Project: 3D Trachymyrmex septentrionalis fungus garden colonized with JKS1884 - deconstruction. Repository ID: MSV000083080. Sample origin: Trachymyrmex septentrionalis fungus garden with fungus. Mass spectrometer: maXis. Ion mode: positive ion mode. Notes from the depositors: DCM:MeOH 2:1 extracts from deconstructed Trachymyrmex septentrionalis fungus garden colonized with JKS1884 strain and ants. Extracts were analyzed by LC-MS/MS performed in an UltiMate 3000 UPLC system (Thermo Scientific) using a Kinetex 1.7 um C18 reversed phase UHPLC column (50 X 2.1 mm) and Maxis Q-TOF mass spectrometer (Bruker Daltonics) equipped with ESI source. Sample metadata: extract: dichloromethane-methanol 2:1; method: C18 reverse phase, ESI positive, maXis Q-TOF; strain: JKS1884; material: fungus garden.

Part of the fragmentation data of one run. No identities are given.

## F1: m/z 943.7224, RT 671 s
943.723;100,856.637;83,855.637;91,742.606;42,683.497;36,590.411;37,589.407;69,505.350;37,461.359;93,449.290;42
391.279;39,377.264;53,240.059;54,181.048;33

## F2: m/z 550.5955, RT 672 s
550.599;100,548.576;5,534.598;7,357.390;5,356.386;14,300.326;5,298.313;5,297.326;3,296.332;25,284.321;8
282.319;4,272.294;4,268.277;4,267.265;19

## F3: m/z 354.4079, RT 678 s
354.407;100,335.187;5,245.209;5

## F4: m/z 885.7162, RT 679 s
885.724;15,797.636;8,759.604;17,758.596;60,757.591;100,756.621;10,573.488;7,573.387;11,501.351;10,391.282;7
377.253;11,335.223;7,317.205;13,207.100;21

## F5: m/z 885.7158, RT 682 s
885.715;10,796.611;6,759.609;14,758.612;29,757.596;100,756.608;6,645.502;8,574.488;6,573.481;10,573.417;6
573.379;6,502.349;11,501.363;10,207.098;14

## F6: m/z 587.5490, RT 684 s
587.546;100,584.608;2,449.307;1,343.372;1,340.391;2,284.332;2,193.084;1,97.099;2

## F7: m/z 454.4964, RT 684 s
452.518;100,355.410;8,340.406;9,339.388;7,338.382;10,325.347;6,300.315;10,284.331;17,283.317;12,282.315;7
254.285;14,228.263;6,179.138;6,109.104;9

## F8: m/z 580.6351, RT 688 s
580.635;75,578.648;100,352.394;8,341.407;5,338.373;8,324.364;10,323.321;5,301.331;8,300.326;62,300.292;6
296.330;9,282.322;5,282.286;5,268.301;7

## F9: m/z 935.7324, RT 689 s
935.736;65,919.746;26,918.738;24,917.723;28,849.648;40,848.646;60,847.646;100,808.661;18,806.602;30,805.597;71
765.595;18,682.513;24,335.220;23,317.203;18

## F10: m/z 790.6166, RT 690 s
724.636;15,723.628;39,722.629;100,420.268;20

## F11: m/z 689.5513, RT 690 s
689.553;17,686.432;5,434.312;21,433.307;100

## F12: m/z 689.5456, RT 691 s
689.544;25,686.452;9,671.527;5,435.305;6,434.315;45,433.307;100,253.114;5,215.131;4,152.150;4
